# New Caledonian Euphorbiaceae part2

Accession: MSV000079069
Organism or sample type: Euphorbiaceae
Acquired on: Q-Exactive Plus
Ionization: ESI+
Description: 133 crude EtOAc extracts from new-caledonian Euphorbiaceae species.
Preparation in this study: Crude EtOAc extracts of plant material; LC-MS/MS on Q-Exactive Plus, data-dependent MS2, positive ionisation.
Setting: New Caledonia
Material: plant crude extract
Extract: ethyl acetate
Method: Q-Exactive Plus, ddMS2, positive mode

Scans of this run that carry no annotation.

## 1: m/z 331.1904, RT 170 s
STRONG at m/z 114.092	171.117	225.164	295.169	313.179.
MEDIUM at m/z 83.050	107.086	183.116	185.132	187.112	197.132	209.133	211.112	211.147	213.127	223.148	225.129	234.140	239.178	249.164	253.159	267.173	269.190	285.184	314.183.
WEAK at m/z 153.018	157.101	195.117.

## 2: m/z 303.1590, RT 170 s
STRONG at m/z 109.101	151.039	151.111	159.080	177.091	191.070	303.158.
MEDIUM at m/z 95.086	97.065	99.081	137.060	137.096	151.075	175.075	179.106	187.075	201.091	217.086	239.143	243.137	257.153	267.138	285.148.
WEAK at m/z 81.070	107.086	133.101	177.055	225.127.

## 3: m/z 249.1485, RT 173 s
STRONG at m/z 175.112.
MEDIUM at m/z 63.944	147.080	157.101	161.096	173.096	175.076	176.115	185.132	203.143	231.138	249.148.
WEAK at m/z 81.070	93.070	95.086	105.070	107.086	119.085	121.065	131.086	133.101	135.081	143.085	145.101	147.116	161.132	175.148.

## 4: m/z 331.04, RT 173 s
STRONG at m/z 299.018	316.021	331.044.
MEDIUM at m/z 271.023	300.023	313.179	315.012.
WEAK at m/z 83.050	171.116	183.116	185.132	211.111	211.147	225.163	253.013	253.158	267.174	295.170	317.024.

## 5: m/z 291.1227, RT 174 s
STRONG at m/z 187.075	216.078	231.101	249.112	291.122.
MEDIUM at m/z 131.086	143.085	159.080	161.096	170.072	171.080	189.091	198.067	199.075	204.078	221.117	232.105	250.115.
WEAK at m/z 128.062	129.070	153.070	157.065	173.060	188.081	205.084	217.084	219.102	247.097.

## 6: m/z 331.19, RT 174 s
STRONG at m/z 299.018	316.021.
MEDIUM at m/z 271.023	300.022	313.180	317.024.
WEAK at m/z 83.050	171.117	183.116	185.132	197.132	211.112	211.147	213.127	225.163	253.013	253.158	267.173	295.170	300.998.

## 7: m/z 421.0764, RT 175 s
STRONG at m/z 291.049	305.065	319.044	334.068.
MEDIUM at m/z 114.091	262.047	263.055	292.052	307.045	309.096	317.065	320.049	333.060	335.074	345.059.
WEAK at m/z 63.930	231.028	245.044	265.033	273.039	274.046	277.069	279.050	293.028	302.041	306.068	337.091	361.056.

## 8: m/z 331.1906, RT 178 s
STRONG at m/z 171.117	225.163	295.169	313.179.
MEDIUM at m/z 64.913	83.050	135.080	157.101	183.117	185.132	195.117	197.132	209.132	211.112	211.148	213.127	223.147	225.128	234.140	239.179	249.164	253.158	267.174	269.189	277.158	285.184	314.183.
WEAK at m/z 189.091.

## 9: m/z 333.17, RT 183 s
STRONG at m/z 95.086	97.065	99.081	107.086	109.101	119.086	137.096	145.065	147.080	151.039	151.111	159.080	163.039	175.076	177.091	179.070	181.049	187.075	189.091	191.070	203.070	217.086	287.163	303.159	315.159	333.169.
MEDIUM at m/z 69.070	201.090.

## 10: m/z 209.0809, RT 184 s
STRONG at m/z 93.034	106.042	121.065	125.060	149.060	177.055.
MEDIUM at m/z 55.019	75.045	85.029	91.054	93.070	95.049	97.065	103.054	134.036	139.075	145.028	148.052	150.063	153.055	153.091	163.075	181.086	185.928	186.927	191.070	203.938	209.080.

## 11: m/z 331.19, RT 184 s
STRONG at m/z 95.086	105.070	119.085	121.101	131.085	175.075	203.107	239.178	257.153	267.173	285.148	285.184	313.179	331.188.
MEDIUM at m/z 81.070	93.070	107.086	109.101	123.081	133.101	145.101	149.060	149.096	157.101	183.117	267.138	271.169	295.170.

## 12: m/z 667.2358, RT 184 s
STRONG at m/z 205.047	425.120	440.144.
MEDIUM at m/z 441.146	667.232.
WEAK at m/z 176.045	203.067	219.062	249.073	426.125	439.137	453.151.

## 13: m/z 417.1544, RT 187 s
STRONG at m/z 167.070	173.060	181.049	191.070.
MEDIUM at m/z 107.049	131.049	163.075	233.081.
WEAK at m/z 103.054	114.091	145.064	153.018	168.073	205.086	235.096.

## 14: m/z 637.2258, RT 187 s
STRONG at m/z 410.134	425.119	440.144.
MEDIUM at m/z 114.091	175.037	395.110	411.138	441.149	637.223.
WEAK at m/z 134.062	204.039	397.128	426.129.

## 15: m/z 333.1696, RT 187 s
STRONG at m/z 215.107	219.101	229.122	243.137	269.153	287.163	297.148	315.159.
MEDIUM at m/z 97.065	173.096	185.096	187.112	191.106	199.112	201.090	203.107	213.127	215.142	224.119	225.127	231.101	239.142	242.130	245.154	255.138	257.153	271.133	333.168.

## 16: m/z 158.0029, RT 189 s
STRONG at m/z 55.935	97.008	106.992	125.003	128.951.
MEDIUM at m/z 78.998	115.964	135.945	146.961.
WEAK at m/z 72.938	74.938	88.969	90.948	107.951	114.972	116.005	117.935	117.960	125.961	142.077	153.956	158.003.

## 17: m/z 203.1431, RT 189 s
STRONG at m/z 83.050	157.101	161.096	203.143.
MEDIUM at m/z 84.960	93.070	95.086	105.070	107.086	119.086	121.101	133.101	143.085	145.101	147.080	147.117	175.148	185.132.
WEAK at m/z 55.055	64.077	81.070	109.101	121.065	129.070	159.117	161.133	162.973	175.112.

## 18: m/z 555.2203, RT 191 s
STRONG at m/z 64.076	153.018	325.087	415.171	555.218.
MEDIUM at m/z 66.046	145.159	162.029	167.070	169.047	226.132	239.969	251.036	271.130	494.327	503.989.

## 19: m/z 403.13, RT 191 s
STRONG at m/z 153.018	154.021.
MEDIUM at m/z 155.023.
WEAK at m/z 189.091	231.101	232.105	249.111	250.115.

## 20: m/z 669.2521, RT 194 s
STRONG at m/z 189.052	205.047	233.078	234.086	247.094.
MEDIUM at m/z 259.093	429.150	444.173.
WEAK at m/z 206.050	669.254.

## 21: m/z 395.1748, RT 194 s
STRONG at m/z 98.097	311.117.
MEDIUM at m/z 182.154.
WEAK at m/z 96.081	99.100	294.090	312.120	395.175.

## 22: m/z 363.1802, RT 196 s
STRONG at m/z 163.075	215.107	216.114.
MEDIUM at m/z 135.080	201.091	203.107	233.153	257.153.
WEAK at m/z 107.086	121.101	145.065	145.101	164.079	173.096	177.091	187.076	189.092	217.121	229.121	239.105	257.118	267.138	281.153	285.148.

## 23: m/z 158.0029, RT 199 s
STRONG at m/z 97.008	106.992	125.003	128.951.
MEDIUM at m/z 55.935	78.997	115.964	135.945	146.961.
WEAK at m/z 72.938	74.938	88.969	90.948	107.951	114.972	117.960	142.078	153.956.

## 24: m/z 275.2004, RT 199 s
STRONG at m/z 67.055	79.055	81.070	91.055	93.070	95.086	105.070	107.086	119.086	121.101	131.085	133.101	145.101	147.117	159.117	275.200.
MEDIUM at m/z 55.055	69.070	109.065	109.101	117.070	135.117	149.096	151.112	161.132	163.112	173.133	239.179.

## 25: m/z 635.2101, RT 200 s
STRONG at m/z 189.052	391.115	407.109	409.125	410.133	411.138	422.133	423.137	425.120	426.124	440.143	441.147.
MEDIUM at m/z 176.044	187.036	201.052	287.089	392.121	393.127	395.110	396.114	404.122	408.113	412.141	439.136.
WEAK at m/z 190.057	218.055	246.087	442.151.

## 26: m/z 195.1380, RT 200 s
STRONG at m/z 61.011	67.055	79.055	81.070	90.948	91.055	93.070	95.086	107.086	118.925	133.101	135.117	136.935	149.132	159.117	166.995	185.005	195.138.
MEDIUM at m/z 55.055	69.071	81.034	83.086	97.065	105.917	107.049	117.070	135.081	177.127.

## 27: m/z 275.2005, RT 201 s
STRONG at m/z 67.055	69.070	79.055	81.070	91.055	93.070	95.086	105.070	107.086	119.086	121.101	131.086	133.101	145.101	147.117	275.200.
MEDIUM at m/z 55.055	83.086	106.073	109.065	109.101	117.070	120.089	134.104	149.096	159.117	161.133	163.111.

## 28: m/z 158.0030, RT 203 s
STRONG at m/z 78.998	97.008	106.992	125.003	128.951	142.078.
MEDIUM at m/z 55.935	115.964	135.945.
WEAK at m/z 72.938	74.938	88.969	90.948	107.951	114.972	116.005	117.935	117.960	129.070	130.008	143.081	144.093	146.961	153.956	158.002.

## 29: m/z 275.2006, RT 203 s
STRONG at m/z 67.055	69.070	79.055	81.070	91.055	93.070	95.086	105.070	107.086	119.086	121.101	131.085	133.101	145.101	147.117	159.117	275.200.
MEDIUM at m/z 65.884	83.086	109.102	117.070	135.116	149.096	157.100	161.132	173.132	257.151	257.189.

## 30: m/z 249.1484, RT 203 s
STRONG at m/z 175.112.
MEDIUM at m/z 119.049	119.085	147.080	157.101	161.096	173.096	175.077	176.116	185.132	203.143	249.147.
WEAK at m/z 81.070	83.049	93.070	95.086	105.070	107.086	121.065	121.101	131.086	133.102	143.086	145.101	147.117	175.148	231.138.

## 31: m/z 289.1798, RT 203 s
STRONG at m/z 289.180.
MEDIUM at m/z 135.044	185.096.
WEAK at m/z 95.086	109.101	121.065	121.101	159.080	161.060	161.096	173.096	177.091	186.100	187.112	197.096	199.112	201.091	211.112	253.159	271.169.

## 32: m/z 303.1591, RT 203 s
STRONG at m/z 109.101	151.039	151.112	159.080	177.091	191.070	303.159.
MEDIUM at m/z 95.086	97.065	137.060	137.096	151.075	179.106	201.091	217.086	243.138	257.153	267.137	285.148.
WEAK at m/z 69.070	81.070	99.081	133.101	152.042	175.075	187.075	189.090	239.143.

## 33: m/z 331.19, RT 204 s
STRONG at m/z 105.070	131.086	139.039	143.085	155.086	157.101	169.101	171.117	177.055	183.117	185.133	193.050	195.116	209.133	211.148	213.127	225.127	225.164	253.158	267.174	271.169	285.185	313.180.
MEDIUM at m/z 119.086	181.101	197.096	211.112	235.148.

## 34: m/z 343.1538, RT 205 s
STRONG at m/z 161.060	163.075	175.075	265.086	293.116	297.112	311.127	343.153.
MEDIUM at m/z 84.960	105.070	131.049	133.065	137.060	191.070	233.096	237.091	261.091	265.122	267.102	278.094	283.133.
WEAK at m/z 147.044	153.019	235.076	250.098	266.091	284.104	303.159.

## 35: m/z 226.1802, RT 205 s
STRONG at m/z 55.055	67.055	69.071	81.070	83.086	93.070	95.086	97.065	97.102	107.086	121.101	163.148	180.175	226.180.
MEDIUM at m/z 57.071	71.086	100.076	109.102	110.097	111.081	114.092	124.112	125.096	135.117	138.128	173.133	181.159	198.186.

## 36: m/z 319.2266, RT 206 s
STRONG at m/z 81.070	93.070	95.086	105.070	107.086	109.101	119.086	121.065	121.101	123.117	131.085	133.101	135.081	135.117	145.101	147.080	149.096	161.096	173.133	175.112	175.148	179.107	185.132	249.185	257.190	283.204	301.216	319.226.

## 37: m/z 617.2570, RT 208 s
STRONG at m/z 433.184	617.255.
MEDIUM at m/z 169.047	289.141.
WEAK at m/z 114.092	138.134	361.164	587.208.

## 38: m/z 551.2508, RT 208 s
STRONG at m/z 153.018.
MEDIUM at m/z 85.029	127.039	137.059	145.101	159.117	171.029	201.164	219.174.
WEAK at m/z 81.034	109.029	147.117	161.060	161.133	189.090	217.158.

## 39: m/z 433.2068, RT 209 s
STRONG at m/z 111.044	155.070	173.081.
MEDIUM at m/z 55.055	83.050	127.075	217.107.
WEAK at m/z 83.086	101.060	113.060	129.055	156.074.

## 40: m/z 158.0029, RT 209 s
STRONG at m/z 97.008	106.992	125.003	128.951.
MEDIUM at m/z 55.935	78.997	115.964	117.960	135.945	146.961.
WEAK at m/z 72.938	74.938	88.969	90.948	107.951	114.972	130.008	133.975	142.078	153.956.

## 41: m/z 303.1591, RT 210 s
STRONG at m/z 109.102	151.039	151.112	159.080	191.070	303.159.
MEDIUM at m/z 81.070	93.070	95.086	97.065	107.086	119.085	121.101	123.044	131.085	133.101	135.117	137.096	147.116	151.075	171.116	177.091	179.107	189.091	197.132	201.091	217.085	267.138.

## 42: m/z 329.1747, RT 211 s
STRONG at m/z 197.096	199.111	265.158.
MEDIUM at m/z 147.080	171.080	173.096	185.095	187.111	198.100	201.127	211.111	217.086	223.112	225.127	237.127	241.085	267.173	283.169	329.174.
WEAK at m/z 169.101	189.091	213.090	213.127	227.106	236.118	239.142	250.135	293.154.

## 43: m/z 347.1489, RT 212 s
STRONG at m/z 255.138	270.124	283.132.
MEDIUM at m/z 241.122	242.129	284.135.
WEAK at m/z 213.127	223.111	227.142	259.097	259.131	268.109	271.127	301.144.

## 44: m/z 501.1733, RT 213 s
STRONG at m/z 189.052	276.096.
MEDIUM at m/z 63.893	261.073	277.099.
WEAK at m/z 217.047	231.063	247.094	275.088.

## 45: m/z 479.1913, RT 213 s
STRONG at m/z 133.065	161.060	193.086.
MEDIUM at m/z 105.070	165.091	181.049	194.089	208.072.
WEAK at m/z 137.060	150.067	162.063	165.055	180.078.

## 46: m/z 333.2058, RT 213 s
STRONG at m/z 83.049	121.065	121.101	165.054	173.096	333.205.
MEDIUM at m/z 69.070	93.070	95.086	107.086	109.065	119.085	131.085	133.101	135.081	135.117	145.102	147.080	149.096	151.075	153.018	161.095	165.091	173.132	187.111	219.101	297.184	315.195.

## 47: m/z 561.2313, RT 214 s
STRONG at m/z 189.052	275.089	276.096	277.104	289.104	291.120	486.186.
MEDIUM at m/z 215.067	232.070	233.078	290.108	292.122	307.114	471.163	561.229.
WEAK at m/z 175.112	217.084	231.138.

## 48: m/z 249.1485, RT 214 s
STRONG at m/z 69.034	107.086	119.086	133.101	147.117	157.101	161.096	175.112	175.147	185.132	203.143	249.148.
MEDIUM at m/z 93.070	95.086	105.070	121.101	123.080	135.080	145.101	147.080	159.117	161.132	173.096	175.076	176.118	205.122	221.154	231.138.

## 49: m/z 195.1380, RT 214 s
STRONG at m/z 67.055	69.070	79.055	81.070	91.055	93.070	95.086	107.086	133.101	135.117	149.132	159.117	195.138.
MEDIUM at m/z 55.055	81.034	83.050	83.086	90.948	97.065	105.070	117.070	118.925	121.065	121.101	131.086	166.995	177.127	185.006.

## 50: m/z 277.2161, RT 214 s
STRONG at m/z 55.055	67.055	69.071	71.086	79.055	81.070	83.086	91.055	93.070	95.086	97.065	99.081	105.070	107.086	109.101	111.081	119.086	121.101	133.101	135.117	147.117	149.132	161.132	163.112	277.216.
MEDIUM at m/z 55.018	145.101	151.111.

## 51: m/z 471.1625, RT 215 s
STRONG at m/z 276.097.
MEDIUM at m/z 189.052	201.052	261.074	277.100.
WEAK at m/z 102.092	114.091	123.044	133.101	145.101	153.017	162.820	185.132	187.148.
